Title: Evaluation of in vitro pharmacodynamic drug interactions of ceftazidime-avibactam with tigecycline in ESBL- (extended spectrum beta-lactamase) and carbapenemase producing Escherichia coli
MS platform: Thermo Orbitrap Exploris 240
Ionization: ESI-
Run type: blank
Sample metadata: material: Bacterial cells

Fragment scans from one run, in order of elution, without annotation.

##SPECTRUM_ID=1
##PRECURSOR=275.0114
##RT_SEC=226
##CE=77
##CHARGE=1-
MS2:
[86.5102,2]
[106.0413,100]
[132.8671,2]
[275.0119,13]

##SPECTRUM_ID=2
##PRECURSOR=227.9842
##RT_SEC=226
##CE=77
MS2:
[51.9204,5]
[66.0468,4]
[67.9387,5]
[106.0413,100]
[125.9000,57]
[127.8977,57]

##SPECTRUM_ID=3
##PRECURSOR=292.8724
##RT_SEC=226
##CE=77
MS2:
[63.0738,4]
[71.0140,6]
[96.9602,5]
[106.0417,12]
[123.9024,10]
[192.1157,8]
[194.9738,15]
[220.1470,57]
[221.1550,100]
[236.1057,59]
[274.8801,19]
[279.7329,5]

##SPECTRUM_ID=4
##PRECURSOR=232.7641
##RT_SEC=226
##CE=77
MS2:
[132.8681,72]
[134.8656,100]
[214.9129,3]
[232.7644,8]

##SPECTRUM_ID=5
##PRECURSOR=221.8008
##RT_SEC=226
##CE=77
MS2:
[61.9885,2]
[123.9023,100]
[132.8678,1]
[159.8869,1]
[221.8005,15]

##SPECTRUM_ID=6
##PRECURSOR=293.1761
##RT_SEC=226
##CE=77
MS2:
[71.0141,6]
[106.0413,12]
[123.9026,8]
[141.9743,3]
[192.1165,7]
[194.9742,22]
[220.1472,50]
[221.1550,100]
[236.1057,51]
[256.2225,3]
[274.8818,8]

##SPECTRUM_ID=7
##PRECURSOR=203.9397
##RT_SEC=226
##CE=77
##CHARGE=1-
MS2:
[56.9628,2]
[65.0149,4]
[106.0413,100]
[114.9367,3]
[123.9025,6]
[123.9677,2]
[125.9002,11]
[173.1072,2]
[203.9398,12]

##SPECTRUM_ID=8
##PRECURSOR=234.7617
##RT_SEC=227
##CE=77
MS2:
[66.0099,3]
[86.8950,1]
[132.8680,16]
[134.0074,1]
[134.8656,100]
[136.8630,45]
[188.0135,1]
[234.7618,2]

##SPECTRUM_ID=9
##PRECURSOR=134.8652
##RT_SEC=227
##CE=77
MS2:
[134.8656,100]
[134.8932,1]
[134.9076,1]
[135.0451,1]

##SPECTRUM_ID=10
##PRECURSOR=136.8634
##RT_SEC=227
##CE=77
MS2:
[59.0140,9]
[92.9773,5]
[114.1529,1]
[136.8631,100]

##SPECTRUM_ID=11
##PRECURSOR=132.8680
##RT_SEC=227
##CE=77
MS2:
[65.0147,1]
[106.0415,1]
[132.8681,100]

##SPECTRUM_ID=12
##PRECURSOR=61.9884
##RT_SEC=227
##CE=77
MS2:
[45.9936,8]
[61.9885,100]

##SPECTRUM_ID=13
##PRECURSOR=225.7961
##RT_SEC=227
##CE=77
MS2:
[83.0108,1]
[103.9572,2]
[115.9461,1]
[123.9024,21]
[125.9000,100]
[127.8975,26]
[134.8658,2]
[138.0644,1]
[225.7956,19]

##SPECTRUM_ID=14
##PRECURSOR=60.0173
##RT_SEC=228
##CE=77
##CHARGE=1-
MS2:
[59.9856,1]
[60.0173,100]

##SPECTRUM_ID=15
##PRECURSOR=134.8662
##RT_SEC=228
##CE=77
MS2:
[134.8299,1]
[134.8656,100]
[134.8925,1]

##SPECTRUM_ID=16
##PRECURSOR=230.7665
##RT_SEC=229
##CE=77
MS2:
[132.8681,100]
[230.7666,8]

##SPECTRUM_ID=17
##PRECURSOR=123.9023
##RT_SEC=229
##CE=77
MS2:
[41.0145,27]
[41.9987,4]
[82.0300,9]
[82.0412,13]
[123.9023,100]

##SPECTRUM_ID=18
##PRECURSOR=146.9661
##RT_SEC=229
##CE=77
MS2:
[41.0148,3]
[45.9937,4]
[61.9885,100]

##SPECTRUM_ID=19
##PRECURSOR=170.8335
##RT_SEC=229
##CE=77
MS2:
[65.0150,18]
[96.0136,17]
[106.9695,20]
[170.8341,100]

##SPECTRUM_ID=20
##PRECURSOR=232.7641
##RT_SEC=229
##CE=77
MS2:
[132.8681,72]
[134.8655,100]
[154.9475,2]
[214.9141,5]
[232.7644,11]

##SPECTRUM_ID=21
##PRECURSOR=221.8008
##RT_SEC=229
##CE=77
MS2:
[61.9884,3]
[123.9023,100]
[132.8689,2]
[159.8873,1]
[221.8007,13]

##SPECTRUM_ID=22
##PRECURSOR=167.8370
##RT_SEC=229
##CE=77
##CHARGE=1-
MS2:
[41.7560,3]
[65.2816,2]
[74.5622,3]
[79.4810,2]
[132.8680,100]
[167.8370,10]

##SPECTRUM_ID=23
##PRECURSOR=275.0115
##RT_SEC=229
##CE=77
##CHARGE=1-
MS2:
[55.9173,2]
[106.0412,100]
[132.8692,2]
[275.0123,17]

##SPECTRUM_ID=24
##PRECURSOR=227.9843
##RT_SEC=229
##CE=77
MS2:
[106.0413,100]
[125.9000,24]
[127.8977,28]
[170.0508,2]
[183.9941,3]

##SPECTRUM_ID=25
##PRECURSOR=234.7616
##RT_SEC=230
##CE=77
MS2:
[66.0099,1]
[132.8681,17]
[134.8656,100]
[136.8630,47]
[234.7611,7]

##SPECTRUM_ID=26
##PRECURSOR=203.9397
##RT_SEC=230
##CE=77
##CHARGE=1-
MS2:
[106.0412,100]
[114.9366,4]
[123.9027,7]
[125.9002,12]
[203.9401,11]

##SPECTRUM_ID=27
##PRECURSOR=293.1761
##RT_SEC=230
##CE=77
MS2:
[71.0142,11]
[74.9650,3]
[96.9602,5]
[106.0415,12]
[149.0139,4]
[192.1164,8]
[193.1601,5]
[194.9735,28]
[214.9148,4]
[220.1471,49]
[221.1548,100]
[236.1058,54]
[274.8826,13]

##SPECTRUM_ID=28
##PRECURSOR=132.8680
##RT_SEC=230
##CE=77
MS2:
[65.0147,1]
[106.0410,1]
[132.8681,100]

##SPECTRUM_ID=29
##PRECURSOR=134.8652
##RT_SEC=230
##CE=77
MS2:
[134.8393,1]
[134.8656,100]
[134.8925,1]

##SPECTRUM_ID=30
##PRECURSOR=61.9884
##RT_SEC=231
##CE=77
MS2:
[45.9935,6]
[61.9885,100]

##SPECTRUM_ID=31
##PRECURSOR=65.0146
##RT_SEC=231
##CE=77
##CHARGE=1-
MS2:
[64.0069,4]
[65.0147,100]

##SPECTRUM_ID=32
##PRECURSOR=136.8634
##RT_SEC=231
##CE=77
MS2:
[59.0139,7]
[83.0134,1]
[92.9773,5]
[136.8631,100]

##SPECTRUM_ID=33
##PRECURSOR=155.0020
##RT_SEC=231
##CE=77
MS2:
[40.7314,55]
[43.6851,56]
[45.3747,59]
[50.9765,62]
[66.0100,100]
[91.6607,54]
[105.4510,58]
[106.6862,56]
[139.2043,65]

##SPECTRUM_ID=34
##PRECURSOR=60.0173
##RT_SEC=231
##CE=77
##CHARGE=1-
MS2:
[59.9855,1]
[60.0173,100]

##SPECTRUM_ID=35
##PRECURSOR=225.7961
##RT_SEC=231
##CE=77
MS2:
[75.0225,1]
[103.9576,2]
[123.9022,23]
[125.9000,100]
[127.8975,27]
[225.7964,24]

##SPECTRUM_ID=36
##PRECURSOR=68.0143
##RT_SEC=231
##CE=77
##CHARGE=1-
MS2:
[50.0037,62]
[68.0143,100]

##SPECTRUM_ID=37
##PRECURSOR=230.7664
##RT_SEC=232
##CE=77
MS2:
[132.8680,100]
[230.7653,6]

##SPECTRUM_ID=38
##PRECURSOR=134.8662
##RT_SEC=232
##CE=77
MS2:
[92.0257,1]
[134.8656,100]

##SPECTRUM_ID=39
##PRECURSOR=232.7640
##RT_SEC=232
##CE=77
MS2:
[132.8681,73]
[134.8655,100]
[154.9477,2]
[214.9156,3]
[232.7640,9]

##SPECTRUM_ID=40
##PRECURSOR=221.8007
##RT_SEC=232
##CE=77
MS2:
[61.9886,3]
[123.9023,100]
[132.8684,2]
[159.8867,2]
[221.8009,14]

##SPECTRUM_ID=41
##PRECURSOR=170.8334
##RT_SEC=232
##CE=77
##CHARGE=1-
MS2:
[65.0150,21]
[150.0995,20]
[170.8337,100]

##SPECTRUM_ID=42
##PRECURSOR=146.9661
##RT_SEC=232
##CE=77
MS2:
[45.9155,3]
[45.9936,3]
[57.9758,5]
[61.9884,100]
[86.9979,3]
[120.0574,4]

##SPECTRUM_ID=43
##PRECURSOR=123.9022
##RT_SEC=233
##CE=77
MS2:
[41.0145,19]
[82.0302,5]
[82.0414,16]
[123.9023,100]

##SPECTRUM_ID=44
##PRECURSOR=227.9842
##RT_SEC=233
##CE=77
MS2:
[67.9721,5]
[106.0412,100]
[125.9000,53]
[127.8975,62]
[129.9477,5]

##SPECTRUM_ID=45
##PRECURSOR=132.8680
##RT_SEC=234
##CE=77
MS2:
[41.0145,1]
[65.0145,2]
[91.0302,1]
[106.0413,1]
[132.8681,100]

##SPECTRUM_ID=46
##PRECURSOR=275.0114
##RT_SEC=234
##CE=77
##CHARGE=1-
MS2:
[64.0194,30]
[65.0147,34]
[106.0413,100]
[189.2070,15]

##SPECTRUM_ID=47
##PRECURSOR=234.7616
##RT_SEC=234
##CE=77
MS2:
[66.0100,3]
[132.8681,19]
[134.8655,100]
[136.8630,49]
[234.7619,9]

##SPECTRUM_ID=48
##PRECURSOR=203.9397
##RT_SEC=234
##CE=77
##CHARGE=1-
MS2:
[65.0147,3]
[96.8922,2]
[106.0412,100]
[114.9366,3]
[123.9026,5]
[125.9002,8]
[151.9472,2]
[185.1944,2]
[203.9394,12]

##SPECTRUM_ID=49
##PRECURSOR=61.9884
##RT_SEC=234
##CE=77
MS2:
[45.9935,6]
[61.9885,100]

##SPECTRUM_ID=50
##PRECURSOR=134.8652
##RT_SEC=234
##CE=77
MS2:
[134.8656,100]
[134.8936,2]
[134.9068,1]

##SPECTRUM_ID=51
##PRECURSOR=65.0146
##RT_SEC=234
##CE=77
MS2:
[64.0069,2]
[65.0146,100]

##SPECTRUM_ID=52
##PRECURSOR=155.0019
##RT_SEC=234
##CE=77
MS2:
[58.9872,100]
[66.0099,92]
[121.1566,91]
[147.0976,93]

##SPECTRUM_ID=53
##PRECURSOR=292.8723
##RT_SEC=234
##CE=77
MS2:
[83.9591,4]
[106.0415,17]
[123.9020,9]
[136.0901,4]
[192.1172,5]
[194.9736,49]
[220.1473,52]
[221.1551,100]
[236.1058,66]
[237.7556,4]
[274.8810,17]
[278.0014,4]

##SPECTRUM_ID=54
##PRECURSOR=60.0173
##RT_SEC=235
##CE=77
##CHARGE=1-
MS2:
[59.0140,1]
[59.9855,1]
[60.0173,100]

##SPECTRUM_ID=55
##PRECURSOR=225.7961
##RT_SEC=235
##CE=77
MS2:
[103.9566,3]
[123.9023,28]
[125.9000,100]
[127.8976,27]
[134.8654,2]
[136.8631,1]
[147.9471,1]
[198.1600,2]
[216.0248,1]
[225.7960,23]

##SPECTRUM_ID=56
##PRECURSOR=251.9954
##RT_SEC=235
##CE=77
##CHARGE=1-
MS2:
[83.0255,23]
[106.0412,100]
[127.8981,50]
[251.9955,36]

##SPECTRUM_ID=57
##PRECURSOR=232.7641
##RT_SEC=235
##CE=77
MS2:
[132.8681,80]
[134.8655,100]
[214.9135,3]
[232.7639,14]

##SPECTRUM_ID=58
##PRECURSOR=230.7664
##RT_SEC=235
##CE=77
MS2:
[132.8680,100]
[230.7666,3]

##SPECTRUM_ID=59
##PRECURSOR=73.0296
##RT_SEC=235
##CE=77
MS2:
[44.2500,2]
[73.0296,100]

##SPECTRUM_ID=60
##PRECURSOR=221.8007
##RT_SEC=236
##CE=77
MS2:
[61.9885,1]
[123.9023,100]
[132.8682,1]
[159.8868,1]
[221.8009,16]

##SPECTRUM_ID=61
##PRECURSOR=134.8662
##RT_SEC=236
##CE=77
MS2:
[134.8379,1]
[134.8655,100]
[134.8924,1]

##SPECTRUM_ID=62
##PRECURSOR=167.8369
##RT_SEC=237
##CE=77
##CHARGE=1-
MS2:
[40.7920,3]
[41.3965,3]
[42.8392,3]
[44.3035,3]
[46.5586,4]
[52.3891,3]
[56.3601,3]
[71.2830,3]
[79.1772,3]
[119.6283,3]
[132.8681,100]
[153.7242,3]
[167.8375,15]

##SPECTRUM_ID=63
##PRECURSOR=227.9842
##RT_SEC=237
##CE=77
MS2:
[106.0411,100]
[114.1266,4]
[125.8999,50]
[127.8975,57]
